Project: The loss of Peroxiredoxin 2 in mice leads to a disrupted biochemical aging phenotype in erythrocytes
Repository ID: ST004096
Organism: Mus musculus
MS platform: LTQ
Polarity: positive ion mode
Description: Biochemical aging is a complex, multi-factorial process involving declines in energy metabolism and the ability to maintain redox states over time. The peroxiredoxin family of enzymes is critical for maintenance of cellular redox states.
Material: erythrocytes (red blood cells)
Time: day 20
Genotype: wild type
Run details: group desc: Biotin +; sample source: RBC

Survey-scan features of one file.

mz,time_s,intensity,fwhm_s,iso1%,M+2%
653.9,164,1.8e4,2,-,-
156.2,164,1.6e4,2,-,-
310.1,164,2.2e4,4,-,-
261.9,164,2.2e4,2,-,-
384.2,164,1.6e4,4,-,-
512.1,164,1.5e4,3,-,-
308.1,164,1.5e4,4,-,-
863.6,164,1.4e4,2,-,-
259.7,165,7.3e4,2,-,-
158.2,165,3.2e4,7,-,-
333.3,165,2.3e4,3,-,-
498.0,165,2.1e4,2,47,-
416.0,165,1.7e4,4,-,-
656.0,165,1.7e4,4,-,-
314.1,165,1.5e4,4,-,-
378.0,165,1.3e4,2,-,-
367.2,165,1.3e4,4,-,-
284.1,165,1.3e4,3,-,-
365.8,165,1.2e4,3,-,-
346.8,165,1.1e4,2,-,-
361.9,165,1.0e4,4,-,-
593.0,165,6.3e4,2,-,-
367.8,165,5.2e4,2,-,-
330.9,165,5.1e4,2,24,-
418.9,165,3.2e4,3,-,-
371.7,165,3.1e4,3,-,-
271.1,165,2.6e4,2,-,-
305.8,165,2.6e4,2,-,-
385.9,165,2.5e4,2,-,-
233.2,165,2.3e4,7,-,-
370.9,165,2.0e4,3,-,-
383.7,165,2.0e4,4,-,-
348.2,165,1.9e4,2,-,-
449.9,165,1.8e4,3,-,-
502.0,165,1.8e4,3,36,-
142.2,165,1.8e4,2,-,-
420.3,165,1.7e4,2,-,-
334.0,165,1.6e4,2,-,-
311.1,165,1.6e4,2,-,-
336.7,165,1.6e4,3,-,-
379.8,165,1.4e4,2,-,-
500.0,165,1.4e4,2,-,-
335.1,165,1.4e4,2,-,-
508.8,165,1.4e4,2,-,-
315.1,165,1.2e4,3,-,-
352.9,165,1.1e4,4,-,-
526.3,165,1.1e4,3,-,-
662.2,165,1.1e4,3,-,-
414.1,165,1.1e4,3,-,-
303.1,165,1.0e4,8,-,-
222.1,165,3.2e4,4,-,-
369.7,165,2.8e4,3,-,-
352.1,165,1.2e4,3,-,-
663.7,165,1.1e4,3,-,-
350.9,166,1.5e4,3,-,-
296.0,166,1.1e4,7,-,-
343.8,166,1.1e4,1,-,-
286.1,166,9.9e3,12,-,-
194.1,167,2.7e4,3,-,-
328.1,167,1.8e4,2,-,-
408.4,167,1.1e4,11,-,-
272.1,167,2.0e4,2,-,-
313.0,167,1.5e4,13,-,-
299.2,167,1.5e4,3,-,-
141.2,167,1.4e4,11,-,-
430.3,168,5.2e4,2,28,10
810.9,168,1.6e4,11,-,-
408.8,168,1.5e4,5,-,-
304.1,168,1.3e4,10,-,-
193.2,168,2.0e4,11,-,-
252.1,168,1.9e4,3,-,-
409.8,168,1.8e4,4,-,-
459.0,168,1.4e4,2,-,-
257.2,169,1.7e4,3,-,-
270.1,169,2.2e4,2,-,-
560.2,169,1.3e4,2,-,-
318.3,169,1.2e4,2,-,-
411.9,170,6.9e4,2,-,-
340.3,170,5.5e4,2,-,-
149.0,170,5.3e4,47,-,-
341.3,170,2.3e4,3,27,-
339.3,170,2.0e4,3,-,-
411.1,170,5.3e4,6,-,-
194.3,170,3.7e4,3,-,-
500.1,170,1.4e4,3,45,-
329.3,170,1.3e4,3,-,-
325.3,170,1.8e4,13,-,-
388.2,171,6.0e4,2,36,13
393.3,171,1.2e4,10,-,-
263.2,171,1.2e4,2,-,-
312.5,171,1.2e4,2,-,-
459.0,171,1.2e4,2,27,-
402.3,172,5.6e4,2,24,7
148.3,172,3.4e4,12,-,-
407.4,172,1.3e4,6,-,-
121.1,173,3.3e4,11,-,-
416.1,173,1.2e4,3,-,-
209.1,173,2.5e4,11,-,-
107.1,173,1.7e4,12,-,-
805.4,173,1.4e4,11,-,-
